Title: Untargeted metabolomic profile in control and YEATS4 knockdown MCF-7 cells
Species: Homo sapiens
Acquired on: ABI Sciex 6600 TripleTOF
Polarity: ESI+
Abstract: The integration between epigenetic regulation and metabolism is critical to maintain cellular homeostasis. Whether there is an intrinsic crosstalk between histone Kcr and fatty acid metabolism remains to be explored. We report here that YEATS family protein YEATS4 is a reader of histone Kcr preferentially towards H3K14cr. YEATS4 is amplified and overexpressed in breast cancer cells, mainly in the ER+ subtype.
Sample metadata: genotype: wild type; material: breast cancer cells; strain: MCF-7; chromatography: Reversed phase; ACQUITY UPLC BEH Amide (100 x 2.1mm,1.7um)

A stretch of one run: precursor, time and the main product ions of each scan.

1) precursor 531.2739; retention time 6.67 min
Ion m/z                relative abundance [%]
---------------------------------------------
55.0541                26
70.0678                26
72.0831                64
145.0633               13
147.1136               13
151.0982               13
158.1580               13
159.1209               26
169.0992               13
179.0365               13
184.0754               13
244.1750               26
429.0482               26
531.2758               100

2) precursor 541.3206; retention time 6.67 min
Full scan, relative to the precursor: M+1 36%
Ion m/z                relative abundance [%]
---------------------------------------------
56.0355                20
69.9525                20
88.9412                20
110.0700               40
129.1059               100
136.0669               20
141.0744               20
144.0580               20
154.1121               20
155.0854               40
213.1303               100
233.1186               60
329.1933               40
531.3147               60

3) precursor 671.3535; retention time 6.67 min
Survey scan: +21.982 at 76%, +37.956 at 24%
Ion m/z                relative abundance [%]
---------------------------------------------
72.8835                5
80.0965                5
105.9615               5
127.0209               5
131.8784               5
133.0640               5
169.0973               10
204.0940               5
204.8456               5
209.0669               5
300.1648               14
468.2549               46
503.2627               26
671.3602               100

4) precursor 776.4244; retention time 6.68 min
Ion m/z                relative abundance [%]
---------------------------------------------
120.0503               12
139.9500               12
158.1032               12
169.0918               12
170.8012               12
220.1027               12
250.8610               12
251.0035               12
284.7793               12
286.1851               12
300.1746               12
351.2818               12
671.3676               25
776.4310               100

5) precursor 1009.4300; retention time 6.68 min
Ion m/z                relative abundance [%]
---------------------------------------------
124.1264               7
166.1026               7
176.0031               7
252.2139               7
372.9577               7
374.0006               7
391.0273               7
423.8042               7
535.5505               7
539.2581               7
552.1171               7
606.8745               7
776.4310               22
1009.4249              100

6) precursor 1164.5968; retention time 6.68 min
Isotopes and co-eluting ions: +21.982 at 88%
Ion m/z                relative abundance [%]
---------------------------------------------
90.9819                8
183.0301               8
240.0203               8
340.3294               8
392.0896               8
396.7171               8
402.7187               8
412.2249               8
1008.8669              16
1009.2195              24
1009.4205              24
1009.5366              24
1009.8939              16
1164.5895              100

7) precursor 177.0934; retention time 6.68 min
Ion m/z                relative abundance [%]
---------------------------------------------
53.0476                10
55.0165                20
70.0678                39
71.0701                100
72.0592                10
74.0097                10
75.0129                10
76.9570                10
84.0198                10
85.0418                29
87.0310                10
113.0745               29
114.0810               29
134.1036               49

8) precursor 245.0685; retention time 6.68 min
Ion m/z                relative abundance [%]
---------------------------------------------
56.0534                4
69.0726                4
70.0689                100
71.0724                4
72.0867                4
80.0499                18
81.0476                4
84.0816                22
85.0885                9
96.0479                4
102.0120               9
102.9710               13
114.0405               13
142.0376               49

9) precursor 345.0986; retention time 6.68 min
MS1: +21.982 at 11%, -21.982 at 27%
Ion m/z                relative abundance [%]
---------------------------------------------
44.0495                15
70.0666                20
114.0015               20
127.0906               49
152.0325               20
156.0705               20
173.0974               100
199.0222               59
216.0516               15
253.0359               20
300.0699               20
310.0674               76
328.0647               25
345.1009               96

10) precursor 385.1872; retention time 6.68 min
Ion m/z                relative abundance [%]
---------------------------------------------
70.0678                100
88.0211                8
116.0756               44
127.0906               5
134.0304               33
136.0653               35
155.0836               18
196.0653               10
198.1310               17
213.0913               10
231.1123               11
270.1218               65
288.1307               8
385.1855               8

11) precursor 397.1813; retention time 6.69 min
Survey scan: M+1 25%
Ion m/z                relative abundance [%]
---------------------------------------------
70.0678                5
72.0449                6
97.0353                5
100.0781               100
106.0397               3
110.0759               4
117.1090               3
120.0488               12
121.0517               8
134.0304               3
136.0637               8
155.0871               3
250.0981               9
270.1218               6

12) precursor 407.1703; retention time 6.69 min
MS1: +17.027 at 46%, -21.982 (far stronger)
Ion m/z                relative abundance [%]
---------------------------------------------
58.0479                20
70.0666                20
84.0468                20
88.0897                20
99.0544                20
100.0781               60
116.0756               40
189.0450               40
250.0936               40
286.1375               40
292.0971               60
350.9263               40
386.1956               40
407.1672               100

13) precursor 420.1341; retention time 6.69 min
Ion m/z                relative abundance [%]
---------------------------------------------
71.0701                20
76.0266                40
86.1014                20
113.0058               20
123.0577               20
129.1091               20
130.0530               20
136.0440               20
139.0006               20
144.0158               20
162.0273               60
179.0516               100
237.1592               40
245.1224               40

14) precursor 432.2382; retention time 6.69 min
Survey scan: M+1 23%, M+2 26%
Ion m/z                relative abundance [%]
---------------------------------------------
112.0413               10
113.0701               10
129.1011               20
133.0948               5
146.9074               5
154.0789               5
175.1205               10
179.0478               10
187.1273               10
226.1357               10
232.0983               10
269.1341               10
414.2304               10
432.2359               100

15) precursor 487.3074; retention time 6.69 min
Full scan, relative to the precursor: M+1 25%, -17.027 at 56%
Ion m/z                relative abundance [%]
---------------------------------------------
70.0678                12
129.1075               26
152.0377               8
226.1611               41
233.0628               8
241.1385               8
242.1216               12
246.1885               8
258.1225               12
283.1878               12
308.0957               8
343.2419               19
432.2476               12
487.3121               100

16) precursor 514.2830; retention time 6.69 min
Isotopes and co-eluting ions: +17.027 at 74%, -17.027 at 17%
Ion m/z                relative abundance [%]
---------------------------------------------
62.0617                8
63.8907                8
70.0619                8
115.8682               8
116.0710               8
124.0857               8
251.1192               15
254.8006               15
255.1597               15
272.1791               15
399.2066               15
400.2716               15
487.2997               39
514.2781               100

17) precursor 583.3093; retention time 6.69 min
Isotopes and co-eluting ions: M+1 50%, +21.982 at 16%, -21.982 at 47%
Ion m/z                relative abundance [%]
---------------------------------------------
70.0713                8
121.9145               4
177.0394               4
181.1072               4
184.2241               4
199.1808               4
202.1271               4
213.1405               4
229.1211               4
276.1233               4
282.0868               4
371.1740               11
514.2972               11
583.3093               100

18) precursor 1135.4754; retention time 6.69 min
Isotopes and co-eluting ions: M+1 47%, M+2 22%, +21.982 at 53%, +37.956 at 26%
Ion m/z                relative abundance [%]
---------------------------------------------
560.6265               17
578.3237               17
583.3058               70
593.2762               17
682.3105               42
761.2453               17
785.9091               17
791.4938               17
826.3586               17
844.3565               25
1062.6630              17
1117.4897              83
1131.9355              17
1135.4845              100

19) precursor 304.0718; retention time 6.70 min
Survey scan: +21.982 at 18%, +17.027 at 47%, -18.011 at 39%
Ion m/z                relative abundance [%]
---------------------------------------------
46.0558                20
84.0469                100
101.0195               40
125.0064               40
129.0150               80
130.0562               40
137.0211               40
165.0195               60
175.0239               40
185.0396               60
211.0326               40
213.0422               40
240.0444               60
286.0711               60

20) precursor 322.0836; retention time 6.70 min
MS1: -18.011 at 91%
Ion m/z                relative abundance [%]
---------------------------------------------
44.0505                29
56.0534                29
84.0430                96
86.0949                29
130.0514               100
131.0470               43
136.0473               29
155.0820               89
174.0288               29
175.0202               29
181.0638               29
182.0751               29
193.0310               43
259.0424               58

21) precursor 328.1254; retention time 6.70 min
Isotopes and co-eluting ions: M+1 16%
Ion m/z                relative abundance [%]
---------------------------------------------
57.0702                40
70.0678                80
98.9873                40
110.0760               80
152.0396               40
155.0487               40
156.0847               40
175.0183               40
191.0464               40
196.0693               40
199.0778               60
283.0934               100
310.0601               60
328.1234               80

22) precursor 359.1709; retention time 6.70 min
Ion m/z                relative abundance [%]
---------------------------------------------
70.0666                100
86.0962                6
88.0792                16
115.0604               6
116.0756               6
127.0923               6
130.0562               6
141.1046               10
148.0681               6
155.0785               10
156.0864               6
175.1262               10
185.0989               10
212.1058               10

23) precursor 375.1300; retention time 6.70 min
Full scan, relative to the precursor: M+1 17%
Ion m/z                relative abundance [%]
---------------------------------------------
70.0690                30
84.0920                9
97.0270                9
110.0377               100
128.0494               96
145.0702               9
152.0482               13
159.1174               9
197.0722               13
208.1171               9
224.0716               9
225.0677               9
242.0846               13
243.0827               38

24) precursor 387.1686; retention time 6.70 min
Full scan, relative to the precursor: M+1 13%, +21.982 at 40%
Ion m/z                relative abundance [%]
---------------------------------------------
54.0142                1
60.0849                1
70.0690                2
86.0988                10
119.9919               1
125.0048               5
125.1117               1
138.0710               2
184.0793               100
217.0050               2
245.9351               2
272.1259               2
346.0520               5
369.1328               2

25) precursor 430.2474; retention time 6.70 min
Ion m/z                relative abundance [%]
---------------------------------------------
70.0654                8
84.0830                18
116.0756               6
122.0776               8
123.0780               6
129.1060               100
141.1046               6
169.0645               6
184.0793               10
186.1309               88
244.1751               8
279.1630               8
297.1703               23
430.2458               17

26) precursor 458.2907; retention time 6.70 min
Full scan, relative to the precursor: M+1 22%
Ion m/z                relative abundance [%]
---------------------------------------------
129.1060               20
157.1152               13
186.1309               15
226.1210               6
302.1820               8
325.2378               6
335.2309               6
346.0494               10
353.2418               10
361.1997               8
430.1816               8
440.2701               11
441.2526               12
458.2883               100

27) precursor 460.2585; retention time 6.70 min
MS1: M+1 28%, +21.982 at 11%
Ion m/z                relative abundance [%]
---------------------------------------------
70.0654                21
129.1060               100
155.0837               10
169.1376               10
181.0997               10
197.1393               10
216.1426               34
267.1598               10
273.1284               10
296.1005               10
309.1699               10
327.1822               16
458.2974               40
460.2550               50

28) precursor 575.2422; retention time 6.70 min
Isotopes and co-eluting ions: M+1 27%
Ion m/z                relative abundance [%]
---------------------------------------------
72.9304                8
88.1108                8
94.9356                8
98.0082                8
136.0654               8
146.9109               8
165.0538               8
171.9659               8
179.8461               8
198.2399               8
295.1943               16
460.2550               16
504.1934               16
575.2424               100

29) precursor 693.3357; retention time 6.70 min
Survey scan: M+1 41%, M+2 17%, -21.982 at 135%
Ion m/z                relative abundance [%]
---------------------------------------------
80.8921                12
84.0237                6
91.8944                6
232.0856               6
308.0835               6
331.8072               6
346.0494               6
358.8611               6
374.1394               6
428.0593               12
524.0898               12
537.3737               12
664.3402               12
693.3424               100

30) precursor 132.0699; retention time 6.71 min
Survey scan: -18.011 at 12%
Ion m/z                relative abundance [%]
---------------------------------------------
41.0397                31
43.0184                8
44.0523                23
56.0524                8
58.0693                23
62.9317                67
67.0541                8
68.0498                100
69.0726                23
72.0629                8
86.0623                54
87.0823                8
90.0621                8
103.9617               8

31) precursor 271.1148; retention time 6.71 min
Ion m/z                relative abundance [%]
---------------------------------------------
70.0678                100
86.0636                2
96.0866                1
110.0731               4
114.0601               1
123.0578               1
132.0674               4
152.0743               2
156.0830               1
164.0930               1
176.1040               2
207.0966               1
208.0868               1
229.1299               1

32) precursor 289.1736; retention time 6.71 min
Ion m/z                relative abundance [%]
---------------------------------------------
60.0577                50
70.0667                100
112.0280               75
116.0136               25
140.0199               100
153.0689               50
158.0327               100
167.0205               50
175.1244               75
183.0797               50
186.0370               100
215.0593               50
243.0543               100
272.1469               50

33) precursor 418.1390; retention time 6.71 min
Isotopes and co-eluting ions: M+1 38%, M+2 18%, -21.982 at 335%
Ion m/z                relative abundance [%]
---------------------------------------------
48.0707                13
57.0840                13
70.0690                38
120.0519               25
140.0166               13
155.0593               13
156.9674               13
170.0565               25
197.1118               25
271.0861               25
289.0980               38
345.1638               25
361.2052               25
418.1357               100

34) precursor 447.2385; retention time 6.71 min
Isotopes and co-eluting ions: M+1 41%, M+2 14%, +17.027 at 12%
Ion m/z                relative abundance [%]
---------------------------------------------
46.0673                8
57.0713                25
70.0690                17
71.0879                25
85.1028                8
96.0673                8
116.0757               17
149.0325               17
238.0845               17
273.1331               17
332.2068               33
418.1357               17
429.2262               17
447.2452               100

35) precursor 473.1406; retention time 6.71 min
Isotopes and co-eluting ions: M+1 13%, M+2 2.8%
Ion m/z                relative abundance [%]
---------------------------------------------
81.0363                3
184.0794               25
246.0432               10
264.1112               30
344.0811               100

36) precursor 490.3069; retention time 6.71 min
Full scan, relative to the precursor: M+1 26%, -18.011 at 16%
Ion m/z                relative abundance [%]
---------------------------------------------
61.0046                2
66.9793                2
81.0363                2
84.0804                2
86.1040                2
129.1092               4
158.0521               4
184.0813               21
246.0344               21
264.1112               52
344.0811               100
370.0677               6
392.0510               4
490.3109               8

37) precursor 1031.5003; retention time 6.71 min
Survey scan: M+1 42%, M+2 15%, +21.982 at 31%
Ion m/z                relative abundance [%]
---------------------------------------------
189.1244               2
204.0941               3
274.1095               2
286.1877               2
292.1094               6
366.1526               8
375.2386               22
454.1790               3
489.2783               9
578.3276               100
657.2633               26
740.3940               35
942.4127               2
1031.4955              61

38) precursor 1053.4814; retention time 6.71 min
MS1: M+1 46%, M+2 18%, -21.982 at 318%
Ion m/z                relative abundance [%]
---------------------------------------------
138.0513               1
189.1283               3
286.1853               3
366.1553               4
375.2386               10
489.2783               4
578.3343               38
657.2741               12
740.3978               13
762.3942               8
1013.4798              3
1031.5000              36
1050.2393              5
1053.4845              100

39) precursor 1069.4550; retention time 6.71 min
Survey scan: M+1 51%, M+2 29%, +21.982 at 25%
Ion m/z                relative abundance [%]
---------------------------------------------
53.9100                7
121.0611               7
150.8860               7
249.0105               7
257.2271               7
276.2683               7
294.0679               7
329.1707               7
350.0768               7
362.2396               7
621.3489               13
762.3709               13
1053.4755              68
1069.4413              100

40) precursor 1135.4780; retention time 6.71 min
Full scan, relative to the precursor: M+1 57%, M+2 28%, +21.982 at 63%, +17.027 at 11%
Ion m/z                relative abundance [%]
---------------------------------------------
375.2332               19
578.3377               19
586.3141               19
682.3185               29
743.2341               19
761.2227               29
826.3472               39
844.3614               39
955.4088               19
1031.3646              19
1039.4639              19
1069.4413              19
1099.4440              19
1117.4485              100

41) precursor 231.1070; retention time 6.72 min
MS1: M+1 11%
Ion m/z                relative abundance [%]
---------------------------------------------
70.0667                100

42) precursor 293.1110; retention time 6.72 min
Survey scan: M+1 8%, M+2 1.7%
Ion m/z                relative abundance [%]
---------------------------------------------
56.0492                2
60.0446                2
74.0629                5
86.0623                10
88.0423                10
102.0576               3
104.0735               2
114.0571               14
132.0706               100
160.0656               49

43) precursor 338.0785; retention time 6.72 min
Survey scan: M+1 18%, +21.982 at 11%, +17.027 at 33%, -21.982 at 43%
Ion m/z                relative abundance [%]
---------------------------------------------
56.0576                2
60.0457                3
74.0617                4
86.0610                11
88.0423                12
102.0590               6
104.0721               3
114.0571               21
132.0690               100
153.0707               3
155.0908               4
160.0638               45
181.0639               13
263.0434               14

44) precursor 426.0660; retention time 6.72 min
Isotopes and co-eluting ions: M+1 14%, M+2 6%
Ion m/z                relative abundance [%]
---------------------------------------------
97.0312                10
136.0654               100
250.1028               1

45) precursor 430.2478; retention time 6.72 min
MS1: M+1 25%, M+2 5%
Ion m/z                relative abundance [%]
---------------------------------------------
70.0678                2
84.0804                7
97.0284                2
116.0787               4
122.0745               4
129.1060               100
136.0654               40
186.1291               61
244.1796               3
267.1576               4
279.1537               8
297.1656               18
315.1740               5
333.1962               4

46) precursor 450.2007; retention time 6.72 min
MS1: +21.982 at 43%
Ion m/z                relative abundance [%]
---------------------------------------------
84.0469                13
87.0574                9
97.0298                22
126.0598               22
129.1044               25
133.0658               22
136.0638               100
186.1348               18
188.0706               18
204.0962               18
213.0525               13
230.0924               18
247.1113               13
330.0892               44

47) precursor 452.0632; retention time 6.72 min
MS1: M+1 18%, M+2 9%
Ion m/z                relative abundance [%]
---------------------------------------------
89.0619                1
96.0728                1
126.0583               2
127.0606               1
136.0638               100
137.0738               2
148.0630               2
200.9980               2
219.0200               2
230.0860               2
298.9902               4
316.9979               2
354.0877               2
452.0580               5

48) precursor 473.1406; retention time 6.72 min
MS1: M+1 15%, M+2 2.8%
Ion m/z                relative abundance [%]
---------------------------------------------
81.0338                3
184.0813               25
246.0388               11
264.1089               33
344.0811               100

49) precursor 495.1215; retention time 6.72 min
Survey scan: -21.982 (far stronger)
Ion m/z                relative abundance [%]
---------------------------------------------
81.0338                11
86.1001                2
136.0703               5
137.0640               3
166.0702               3
184.0794               17
206.0645               5
246.0366               9
264.1066               19
268.0243               3
306.9869               17
344.0811               100
366.0612               22
384.0751               3

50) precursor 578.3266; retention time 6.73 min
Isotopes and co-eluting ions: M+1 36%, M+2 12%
Ion m/z                relative abundance [%]
---------------------------------------------
51.0775                11
70.0678                11
72.0808                11
86.0975                11
126.0614               32
186.0869               32
187.1178               43
189.1360               61
204.0901               100
286.1901               94
306.9943               22
348.0917               22
375.2413               54
478.4432               22

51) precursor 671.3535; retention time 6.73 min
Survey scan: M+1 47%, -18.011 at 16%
Ion m/z                relative abundance [%]
---------------------------------------------
56.0555                8
136.0621               8
141.1080               8
156.1023               8
189.1302               16
203.1095               8
204.0821               8
210.7898               8
216.7878               8
286.1924               16
300.1700               16
468.2584               100
503.2600               43
671.3536               73

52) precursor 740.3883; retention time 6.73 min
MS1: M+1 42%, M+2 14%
Ion m/z                relative abundance [%]
---------------------------------------------
70.9730                11
139.1516               11
163.0864               11
186.0811               11
204.0962               46
286.1805               34
366.1526               100
375.2304               87
468.2706               23
489.2752               23
578.3512               46
597.7317               23
671.3500               34
740.3864               34

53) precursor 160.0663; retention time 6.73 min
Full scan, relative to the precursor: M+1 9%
Ion m/z                relative abundance [%]
---------------------------------------------
42.0669                25
46.0139                25
55.0572                50
56.0523                50
60.0805                50
68.0532                50
70.0678                75
72.0831                50
73.0168                50
85.0146                50
86.0101                50
88.0238                50
100.0795               100
114.0420               100

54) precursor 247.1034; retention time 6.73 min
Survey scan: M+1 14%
Ion m/z                relative abundance [%]
---------------------------------------------
55.0187                2
56.0502                2
57.0383                2
72.0437                2
80.0512                2
83.0372                4
84.0469                11
85.0302                4
102.0575               8
119.0423               4
132.0689               5
136.0637               100
138.0611               4
148.0663               7

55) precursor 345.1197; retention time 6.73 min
Ion m/z                relative abundance [%]
---------------------------------------------
44.0495                14
70.0643                15
82.0693                2
84.0494                2
110.0657               3
112.0755               3
127.0891               43
128.0780               3
136.0654               15
148.0697               3
156.0706               11
173.0974               100
247.0935               3
265.1169               3

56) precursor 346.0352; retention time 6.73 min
Ion m/z                relative abundance [%]
---------------------------------------------
70.0690                31
84.0443                25
98.9859                31
115.1252               100
128.0955               25
135.0835               25
136.0670               25
173.0974               39
174.1010               31
196.0555               31
214.0608               39
242.0167               34
284.0328               38
302.0451               31

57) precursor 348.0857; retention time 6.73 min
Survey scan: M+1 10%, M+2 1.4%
Ion m/z                relative abundance [%]
---------------------------------------------
97.0311                6
136.0670               100

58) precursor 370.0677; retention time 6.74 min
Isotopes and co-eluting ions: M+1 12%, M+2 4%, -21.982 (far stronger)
Ion m/z                relative abundance [%]
---------------------------------------------
97.0311                5
119.0117               2
120.9683               3
136.0654               100
158.0467               7
235.0086               1
250.1026               2

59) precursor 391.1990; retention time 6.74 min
Ion m/z                relative abundance [%]
---------------------------------------------
84.0855                66
88.0409                88
102.0589               19
129.1028               32
130.0883               50
136.0654               100
147.1170               73
149.0272               94
158.0485               19
226.1358               19
227.0709               25
245.1203               19
262.1550               62
391.2025               89

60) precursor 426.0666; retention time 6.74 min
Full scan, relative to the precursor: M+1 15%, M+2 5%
Ion m/z                relative abundance [%]
---------------------------------------------
97.0311                12
136.0654               100

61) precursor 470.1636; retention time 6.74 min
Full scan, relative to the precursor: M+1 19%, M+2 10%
Ion m/z                relative abundance [%]
---------------------------------------------
97.0325                8
130.0562               5
136.0654               100
142.0376               5
162.0291               5
179.0535               7
208.0705               29
226.0809               7
238.0757               13
243.0498               5
256.0855               7
291.0797               5
386.1157               29
434.1461               7

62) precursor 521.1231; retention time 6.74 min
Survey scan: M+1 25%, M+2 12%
Ion m/z                relative abundance [%]
---------------------------------------------
140.0165               9
142.0359               12
170.0307               9
177.0376               14
184.0125               14
202.0173               9
243.0520               60
245.0653               100
259.0469               12
277.0630               96
318.0746               9
343.0572               22
386.1129               9
418.0837               27

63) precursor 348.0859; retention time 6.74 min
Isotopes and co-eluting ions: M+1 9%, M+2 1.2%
Ion m/z                relative abundance [%]
---------------------------------------------
97.0325                6
119.0408               1
136.0686               100

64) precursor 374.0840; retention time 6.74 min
Ion m/z                relative abundance [%]
---------------------------------------------
97.0311                4
119.0377               2
136.0654               100

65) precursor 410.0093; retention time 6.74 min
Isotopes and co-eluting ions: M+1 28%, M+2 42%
Ion m/z                relative abundance [%]
---------------------------------------------
56.0555                7
82.9578                7
129.0708               7
135.0002               7
136.0654               33
175.1336               7
197.9926               13
214.0155               13
225.9942               100
256.9386               13
294.0123               20
312.0305               20
330.0354               13
410.0081               48

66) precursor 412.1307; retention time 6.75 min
Ion m/z                relative abundance [%]
---------------------------------------------
60.0827                6
86.1014                21
104.1093               100
125.0064               4
142.0359               4
184.0812               22
216.0950               19
227.9951               5
234.1067               5
240.1097               4
258.1203               8
320.0880               5
394.1294               6
412.1309               9

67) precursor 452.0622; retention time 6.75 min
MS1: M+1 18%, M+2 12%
Ion m/z                relative abundance [%]
---------------------------------------------
60.0489                3
84.0456                3
97.0311                3
104.1151               3
126.0582               6
130.0546               3
136.0637               100
144.0732               3
148.0663               3
186.0868               4
216.1012               4
249.1145               6
298.9901               6
452.0607               4

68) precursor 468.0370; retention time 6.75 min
Ion m/z                relative abundance [%]
---------------------------------------------
97.0311                2
119.0117               3
120.9683               2
136.0670               100
158.0485               7
168.0719               2
186.0810               2
235.0000               3
250.0982               4
272.0888               2
348.0863               24
370.0702               11
386.0328               5
408.0072               3

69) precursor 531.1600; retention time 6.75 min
Ion m/z                relative abundance [%]
---------------------------------------------
65.0156                2
72.0879                2
86.0988                2
97.0284                2
101.0774               2
136.0654               9
137.0622               2
138.8814               2
156.0882               2
163.1042               4
168.0081               2
184.0812               100
348.0837               4
370.0594               4

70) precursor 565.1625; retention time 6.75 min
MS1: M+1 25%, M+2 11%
Ion m/z                relative abundance [%]
---------------------------------------------
177.0376               14
211.0285               15
226.0872               6
231.0526               16
235.0323               10
258.0616               28
260.0816               15
286.0401               10
290.0376               5
333.0806               19
361.0741               34
436.1132               100
490.1239               84
565.1580               26

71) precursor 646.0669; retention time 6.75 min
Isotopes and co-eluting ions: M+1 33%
Ion m/z                relative abundance [%]
---------------------------------------------
216.9139               3
249.0613               3
296.9765               4
312.9298               4
322.0143               3
329.0430               3
330.9577               3
345.0122               3
419.9939               5
427.0044               56
442.9724               100
460.9909               4
534.0460               5
646.0590               13

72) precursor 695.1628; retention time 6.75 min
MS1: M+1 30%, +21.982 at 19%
Ion m/z                relative abundance [%]
---------------------------------------------
136.0637               18
347.0226               2
348.0837               100
428.0650               2
429.0571               2
442.9694               2
525.0941               2
543.0899               1

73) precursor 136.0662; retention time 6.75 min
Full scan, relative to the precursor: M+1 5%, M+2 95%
Ion m/z                relative abundance [%]
---------------------------------------------
43.0332                1
53.9997                1
65.0133                5
67.0322                9
77.0138                1
82.0451                1
91.0570                1
92.0292                22
94.0422                10
109.0565               7
119.0393               100
136.0653               42

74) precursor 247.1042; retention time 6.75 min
Ion m/z                relative abundance [%]
---------------------------------------------
56.0523                3
83.0385                2
84.0829                15
85.0341                2
92.0305                2
94.0422                2
101.0294               2
112.0428               3
119.0408               6
130.0899               3
136.0653               100
148.0646               6
174.0825               3
230.0710               3

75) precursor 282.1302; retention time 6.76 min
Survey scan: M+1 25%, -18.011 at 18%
Ion m/z                relative abundance [%]
---------------------------------------------
56.0492                12
69.0364                10
74.0629                100
84.0456                21
85.0328                21
91.0409                7
98.0624                12
101.0732               7
102.0589               31
120.0688               65
127.0431               7
130.0562               18
138.0594               7
204.0438               7

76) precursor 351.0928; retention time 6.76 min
Ion m/z                relative abundance [%]
---------------------------------------------
74.0605                8
76.0241                25
84.0443                11
85.0328                8
98.0332                11
119.0285               29
136.0653               100
137.0672               88
160.0655               11
162.0255               21
177.0432               19
179.0535               11
199.0798               11
204.0478               15

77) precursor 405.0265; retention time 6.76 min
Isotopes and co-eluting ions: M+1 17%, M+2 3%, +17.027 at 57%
Ion m/z                relative abundance [%]
---------------------------------------------
69.0387                4
70.0642                1
97.0311                100
113.0372               6
177.0002               2
178.9595               1
227.0751               2

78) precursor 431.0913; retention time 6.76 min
Ion m/z                relative abundance [%]
---------------------------------------------
81.0363                11
84.0816                3
97.0325                12
112.0517               100
129.1059               10
130.1107               5
136.0194               17
173.0993               2
177.0040               2
186.1309               5
187.1350               6
204.0478               21
244.1728               2
298.1717               3

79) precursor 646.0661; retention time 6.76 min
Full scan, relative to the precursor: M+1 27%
Ion m/z                relative abundance [%]
---------------------------------------------
112.0502               2
216.9056               1
257.0061               1
312.9273               4
328.9512               2
330.9500               2
340.2983               1
345.0122               1
399.9737               4
419.9968               4
442.9812               100
460.9818               4
516.0134               2
534.0427               4

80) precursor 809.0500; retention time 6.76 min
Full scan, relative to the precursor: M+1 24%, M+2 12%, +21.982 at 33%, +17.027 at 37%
Ion m/z                relative abundance [%]
---------------------------------------------
51.9753                2
97.0311                40
176.9946               2
227.0857               2
274.9756               7
292.9938               8
307.0384               14
325.0629               3
405.0262               100
442.9901               6
484.9975               24
501.0488               4
711.0425               2
809.0463               20

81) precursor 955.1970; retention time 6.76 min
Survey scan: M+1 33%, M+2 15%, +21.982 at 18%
Ion m/z                relative abundance [%]
---------------------------------------------
136.0621               1
348.0863               100
551.1766               2
752.1143               3

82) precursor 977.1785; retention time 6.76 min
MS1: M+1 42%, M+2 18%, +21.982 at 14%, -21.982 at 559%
Ion m/z                relative abundance [%]
---------------------------------------------
136.0686               3
348.0863               100
427.0160               23
551.1666               6
630.0984               38
752.1105               10
774.0560               11
955.1997               3

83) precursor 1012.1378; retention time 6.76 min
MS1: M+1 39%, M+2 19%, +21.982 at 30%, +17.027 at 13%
Ion m/z                relative abundance [%]
---------------------------------------------
97.0325                1
138.0578               3
144.0664               1
168.0719               4
186.0829               6
204.0940               100
405.0262               5
427.0131               1
484.9851               3
608.1182               33
630.1055               3
665.1444               1
697.0255               1
809.0423               87

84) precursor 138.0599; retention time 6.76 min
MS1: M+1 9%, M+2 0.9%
Ion m/z                relative abundance [%]
---------------------------------------------
41.0405                18
42.0360                10
43.0203                8
54.0359                2
55.0197                2
65.0439                2
67.0425                6
68.0509                20
69.0376                17
78.0371                7
80.0525                3
82.0655                8
96.0466                100
97.0353                2

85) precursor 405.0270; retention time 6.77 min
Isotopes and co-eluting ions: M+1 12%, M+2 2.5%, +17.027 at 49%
Ion m/z                relative abundance [%]
---------------------------------------------
41.0396                1
69.0329                2
97.0311                100
113.0372               3
177.0002               1
178.9557               1
227.0751               2

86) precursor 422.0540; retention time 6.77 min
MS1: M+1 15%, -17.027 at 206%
Ion m/z                relative abundance [%]
---------------------------------------------
97.0311                100
113.0387               2
176.9984               1
227.0730               3

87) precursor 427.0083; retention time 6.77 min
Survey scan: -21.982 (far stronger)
Ion m/z                relative abundance [%]
---------------------------------------------
97.0325                100
113.0327               3
136.0621               32
137.0672               14
176.9946               3
200.9401               17
216.9967               3
227.0709               5
249.0569               3
271.9914               4
296.9644               4
329.0378               3
347.0356               10
386.0245               4

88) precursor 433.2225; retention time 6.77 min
Ion m/z                relative abundance [%]
---------------------------------------------
70.0666                9
112.0963               6
116.0726               12
130.0562               6
154.0580               6
158.0997               12
175.1224               25
226.1294               6
241.0928               9
269.1342               12
287.1464               15
397.2016               9
415.2064               12
433.2242               100

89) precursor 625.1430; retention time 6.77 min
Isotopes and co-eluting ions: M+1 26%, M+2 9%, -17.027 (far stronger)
Ion m/z                relative abundance [%]
---------------------------------------------
97.0311                7
126.0582               1
138.0578               8
144.0698               2
168.0719               10
186.0829               20
204.0960               100
274.9849               1
292.9938               1
307.0458               1
405.0262               10

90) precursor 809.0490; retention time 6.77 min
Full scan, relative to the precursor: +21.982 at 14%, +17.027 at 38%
Ion m/z                relative abundance [%]
---------------------------------------------
97.0297                34
138.0594               16
168.0719               12
186.0810               22
204.0940               100
227.0772               4
274.9849               13
292.9914               8
307.0458               9
325.0502               3
405.0234               99
484.9975               16
501.0394               3
809.0463               15

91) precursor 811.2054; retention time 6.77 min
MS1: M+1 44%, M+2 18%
Ion m/z                relative abundance [%]
---------------------------------------------
97.0311                1
126.0582               2
138.0578               6
144.0732               2
168.0701               5
186.0829               9
204.0940               100
405.0234               6
406.0281               1
407.0255               1
407.1815               5
608.1113               2
